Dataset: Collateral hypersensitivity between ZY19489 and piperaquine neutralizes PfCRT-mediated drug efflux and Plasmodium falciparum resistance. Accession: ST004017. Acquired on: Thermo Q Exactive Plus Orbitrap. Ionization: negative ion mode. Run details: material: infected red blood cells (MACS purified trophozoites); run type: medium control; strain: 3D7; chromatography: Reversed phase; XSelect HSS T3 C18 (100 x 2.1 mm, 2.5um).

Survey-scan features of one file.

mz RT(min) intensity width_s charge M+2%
518.404 21.43 7.3e4 6 - -
745.652 21.43 7.1e4 7 1 -
404.307 21.43 4.5e5 5 - -
474.398 21.43 4.1e5 7 - -
299.260 21.43 3.4e5 8 1 -
428.351 21.43 2.5e5 6 1 -
406.304 21.43 1.2e5 5 1 -
374.256 21.43 8.8e4 5 - -
337.207 21.44 2.5e5 5 1 -
526.460 21.45 5.4e5 9 1 -
469.402 21.45 2.0e5 8 1 -
745.505 21.45 1.9e5 43 - -
373.264 21.47 4.2e5 9 1 33
441.335 21.47 2.3e5 8 1 -
412.320 21.47 1.2e5 5 - -
445.358 21.47 8.5e4 6 - -
467.350 21.49 4.4e5 17 1 -
307.196 21.49 3.2e5 5 1 -
495.346 21.49 1.4e5 8 1 -
429.326 21.49 6.5e4 34 - -
304.229 21.50 2.7e5 5 1 -
346.240 21.50 1.5e5 7 1 -
334.241 21.50 1.2e5 11 - -
378.249 21.50 9.1e4 5 - -
339.201 21.51 4.7e5 7 1 -
533.361 21.52 1.0e5 64 - -
477.311 21.52 1.0e5 14 - -
332.224 21.52 9.5e4 10 - -
489.279 21.52 7.4e4 5 - -
485.223 21.52 7.4e4 14 - -
330.266 21.52 6.7e4 6 - -
451.356 21.54 1.6e5 11 1 -
357.314 21.54 1.6e5 7 1 -
429.371 21.54 1.0e5 8 - -
487.264 21.54 8.5e4 5 - -
630.525 21.54 7.3e4 19 1 -
485.397 21.54 6.5e4 33 - -
355.298 21.55 4.8e5 7 1 -
448.309 21.55 9.6e4 8 - -
417.335 21.56 1.6e5 8 1 -
337.287 21.56 1.3e5 8 1 -
554.456 21.56 1.2e5 7 1 -
515.363 21.56 8.3e4 14 - -
402.307 21.56 6.9e4 8 - -
462.264 21.56 6.4e4 12 - -
530.411 21.56 6.2e4 6 - -
349.251 21.57 8.0e4 7 - -
339.303 21.58 2.5e5 6 1 -
375.280 21.58 9.7e4 8 - -
459.325 21.58 8.8e4 7 - -
468.334 21.58 6.4e4 7 - -
433.357 21.59 5.2e5 6 1 33
481.366 21.59 1.1e5 11 - -
746.508 21.59 8.4e4 40 - -
596.575 21.60 1.5e5 8 1 -
397.381 21.60 7.6e4 6 - -
290.213 21.60 7.0e4 5 - -
509.395 21.61 7.1e5 6 1 -
533.416 21.61 3.2e5 6 1 -
503.425 21.61 1.2e5 6 - -
394.238 21.61 6.9e4 5 - -
418.283 21.61 6.2e4 5 - -
485.351 21.62 4.1e5 6 1 29
855.791 21.62 2.8e5 4 1 16
759.668 21.62 2.3e5 6 1 14
463.369 21.62 2.1e5 6 1 31
532.419 21.62 1.5e5 6 - -
877.773 21.62 1.3e5 5 1 -
449.340 21.62 1.0e5 7 1 -
625.338 21.62 6.3e4 5 - -
459.337 21.63 5.7e5 5 1 31
431.342 21.63 4.4e5 15 1 34
485.434 21.63 1.6e5 15 1 -
537.393 21.63 9.6e4 10 1 -
271.229 21.64 2.4e5 6 1 -
441.407 21.64 9.3e4 6 - -
418.323 21.64 6.9e4 6 - -
381.233 21.65 1.5e5 5 - -
442.366 21.65 1.3e5 5 1 -
390.249 21.65 1.3e5 4 - -
514.379 21.65 7.8e4 9 - -
284.268 21.66 5.5e5 13 - -
346.242 21.66 3.2e5 5 1 -
554.492 21.66 2.4e5 10 1 -
420.277 21.66 1.6e5 6 1 -
590.468 21.66 9.4e4 10 - -
366.227 21.66 8.8e4 5 - -
380.212 21.66 8.4e4 5 - -
345.245 21.66 7.7e4 5 - -
389.253 21.66 6.9e4 4 - -
393.350 21.66 6.8e4 24 - -
345.283 21.67 2.7e5 12 1 -
504.431 21.67 1.1e5 12 1 32
465.348 21.67 9.5e4 8 - -
313.239 21.67 9.3e4 17 - -
453.408 21.67 8.2e4 7 - -
528.476 21.68 1.8e5 11 1 -
266.213 21.68 1.7e5 7 1 -
373.272 21.68 1.6e5 6 1 -
452.340 21.68 7.3e4 19 - -
483.418 21.68 6.2e4 19 - -
531.456 21.69 5.1e5 8 1 -
286.239 21.69 2.3e5 7 1 -
338.271 21.69 2.2e5 7 1 -
324.255 21.69 8.8e4 6 - -
530.460 21.70 1.3e5 8 - -
374.248 21.70 1.0e5 7 - -
365.268 21.70 7.5e4 13 - -
478.319 21.71 1.7e5 5 1 -
565.427 21.71 1.5e5 8 1 -
470.398 21.71 1.2e5 7 1 -
379.253 21.71 8.1e4 11 - -
416.284 21.71 7.6e4 10 - -
354.266 21.72 5.7e5 10 1 -
551.442 21.72 8.7e4 8 - -
481.402 21.73 2.2e5 8 1 -
462.349 21.73 7.5e4 8 - -
471.335 21.74 1.9e5 5 1 28
771.521 21.74 1.1e5 47 - -
500.372 21.74 9.5e4 11 - -
519.401 21.74 8.6e4 5 - -
379.298 21.74 7.5e4 7 - -
499.341 21.74 6.5e4 7 - -
509.364 21.75 5.7e5 5 1 -
455.423 21.75 4.9e5 6 1 -
474.398 21.75 3.8e5 5 - -
495.380 21.75 3.7e5 6 1 -
745.652 21.75 1.2e5 5 1 -
507.345 21.75 1.1e5 6 - -
517.441 21.75 8.3e4 5 - -
834.532 21.75 6.7e4 53 - -
425.259 21.76 9.3e4 5 - -
483.346 21.77 4.1e5 6 1 -
272.224 21.77 3.5e5 5 1 -
478.392 21.78 1.6e5 7 1 -
472.414 21.78 1.0e5 7 - -
416.303 21.78 6.6e4 7 - -
428.314 21.79 5.0e5 6 1 -
459.338 21.79 4.9e5 6 1 29
389.259 21.79 1.1e5 16 - -
468.363 21.79 9.7e4 7 - -
339.292 21.79 7.1e4 6 - -
492.407 21.80 3.7e5 7 1 -
385.345 21.81 6.4e5 6 1 -
359.293 21.81 1.1e5 15 - -
447.363 21.81 8.1e4 6 1 -
421.322 21.82 1.5e5 6 1 22
529.343 21.83 9.3e4 8 1 28
496.377 21.83 6.4e4 6 - -
427.319 21.84 1.1e5 15 1 -
304.229 21.86 4.7e5 6 1 -
412.309 21.88 9.4e4 12 - -
469.403 21.89 4.6e5 6 1 -
382.298 21.89 4.3e5 6 1 -
445.359 21.89 1.1e5 6 1 25
510.418 21.89 7.1e4 8 - -
351.223 21.91 1.9e5 6 1 -
538.460 21.91 6.7e4 11 - -
346.240 21.92 1.5e5 6 1 -
521.398 21.93 1.6e5 7 1 -
500.325 21.93 1.3e5 7 1 -
501.357 21.93 1.2e5 6 1 19
477.312 21.93 9.3e4 6 - -
485.361 21.94 3.5e5 7 1 -
476.280 21.94 2.6e5 7 1 31
406.345 21.94 6.6e4 10 - -
526.460 21.96 4.6e5 12 1 5
455.351 21.96 2.5e5 8 1 -
403.319 21.96 1.3e5 7 1 -
376.324 21.96 9.0e4 8 1 -
321.212 21.97 2.4e5 5 1 -
502.416 21.97 1.7e5 13 - -
431.305 21.97 1.5e5 8 1 29
408.314 21.97 9.3e4 9 - -
533.374 21.98 8.3e4 8 - -
335.272 21.99 6.5e4 25 - -
317.213 22.00 2.4e5 15 1 -
338.271 22.00 1.7e5 6 1 -
427.374 22.00 8.8e4 7 - -
363.222 22.01 8.9e4 5 - -
449.352 22.02 1.5e5 7 1 23
498.356 22.02 1.4e5 7 - -
474.312 22.02 7.8e4 7 - -
473.397 22.02 7.1e4 8 1 -
541.460 22.02 6.7e4 18 1 -
493.402 22.02 6.4e4 15 - -
485.351 22.03 4.9e5 7 1 29
759.667 22.03 3.8e5 6 1 13
533.416 22.03 2.9e5 5 1 -
463.369 22.03 1.9e5 6 1 30
415.356 22.03 1.7e5 12 1 -
428.378 22.03 6.1e4 5 - -
855.791 22.04 3.1e5 4 1 15
877.772 22.04 1.8e5 5 1 20
327.255 22.04 1.8e5 21 1 -
774.540 22.04 1.5e5 48 - -
503.425 22.04 1.4e5 5 - -
532.419 22.04 1.3e5 5 - -
625.338 22.04 7.8e4 6 - -
373.308 22.05 8.9e4 9 - -
427.410 22.06 1.3e5 5 - -
458.353 22.06 1.2e5 5 - -
389.296 22.06 6.7e4 6 - -
570.523 22.06 6.1e4 8 - -
773.537 22.07 3.4e5 47 - -
482.398 22.08 1.6e5 7 1 -
411.325 22.09 3.5e5 7 1 -
529.342 22.09 7.5e4 8 - -
299.260 22.09 6.6e4 7 - -
455.423 22.10 2.9e5 6 1 -
354.266 22.10 1.4e5 7 1 -
343.267 22.10 9.0e4 10 1 -
517.440 22.10 6.1e4 6 - -
447.337 22.11 6.9e5 7 1 31
339.303 22.11 1.1e5 7 1 -
443.387 22.11 1.1e5 8 1 -
403.319 22.11 6.9e4 6 - -
414.288 22.12 1.9e5 7 1 -
508.402 22.13 6.5e4 11 - -
431.342 22.14 4.5e5 7 1 31
395.249 22.14 1.3e5 6 1 -
457.403 22.15 6.4e5 7 1 4
395.366 22.15 6.1e5 7 1 4
433.358 22.15 2.2e5 7 1 31
528.432 22.15 6.2e4 12 1 -
327.303 22.16 8.8e4 8 1 -
497.398 22.17 2.3e5 7 1 -
552.476 22.17 1.9e5 16 1 -
297.244 22.17 1.3e5 6 1 -
473.353 22.17 6.4e4 7 - -
443.343 22.18 1.3e5 9 - -
466.367 22.18 1.1e5 7 1 -
444.346 22.18 6.4e4 9 - -
459.397 22.19 1.2e5 6 1 -
286.240 22.19 1.1e5 7 1 -
470.398 22.19 7.2e4 9 1 -
483.382 22.20 5.4e5 7 1 4
478.392 22.20 3.0e5 7 1 -
407.366 22.20 1.9e5 8 1 -
459.382 22.20 1.2e5 11 1 -
475.356 22.20 6.6e4 12 - -
469.403 22.21 1.5e5 7 1 -
380.282 22.21 1.4e5 6 1 -
582.451 22.21 1.0e5 9 - -
435.338 22.22 6.7e4 11 - -
499.413 22.23 1.1e5 10 1 -
429.371 22.24 2.4e5 10 1 -
435.361 22.24 1.1e5 6 1 -
357.314 22.25 1.2e5 7 1 -
405.327 22.25 9.9e4 8 1 31
470.361 22.25 7.6e4 16 - -
454.403 22.25 6.8e4 6 - -
472.377 22.26 1.2e5 8 1 -
429.327 22.26 7.6e4 8 - -
340.251 22.27 7.4e5 6 1 -
363.280 22.27 1.4e5 7 1 35
439.275 22.27 8.5e4 6 - -
486.374 22.27 6.5e4 7 - -
387.325 22.28 4.8e5 12 1 -
454.356 22.28 4.2e5 6 1 -
380.263 22.28 2.1e5 6 1 -
510.418 22.28 1.8e5 7 1 -
460.320 22.28 1.3e5 6 1 -
430.311 22.28 1.2e5 6 - -
430.330 22.29 4.0e5 7 1 -
326.271 22.29 1.9e5 6 1 -
424.270 22.29 9.3e4 6 - -
531.457 22.29 7.4e4 6 1 -
488.437 22.29 6.4e4 8 1 32
469.439 22.30 3.6e5 6 1 -
512.481 22.30 9.9e4 8 1 -
403.319 22.30 7.9e4 7 - -
371.329 22.32 7.0e4 7 - -
299.260 22.32 6.8e4 6 - -
492.408 22.33 5.8e5 8 1 6
468.363 22.34 1.2e5 7 - -
441.408 22.34 1.1e5 16 1 -
464.340 22.34 6.2e4 6 - -
433.358 22.35 2.9e5 7 1 28
269.249 22.36 1.9e5 12 1 -
341.282 22.36 1.5e5 7 1 -
441.372 22.38 6.2e5 7 1 4
417.327 22.38 5.4e5 7 1 -
381.350 22.38 6.3e4 7 - -
299.203 22.39 2.4e5 6 1 -
426.324 22.39 9.1e4 9 1 -
289.220 22.40 1.5e5 6 1 -
309.206 22.40 1.2e5 6 - -
323.191 22.40 7.7e4 6 - -
333.227 22.40 7.7e4 6 - -
555.288 22.41 1.1e5 6 1 -
531.243 22.41 8.9e4 6 1 33
649.249 22.41 8.5e4 6 1 -
638.414 22.41 7.8e4 6 1 -
579.309 22.42 9.1e4 6 1 -
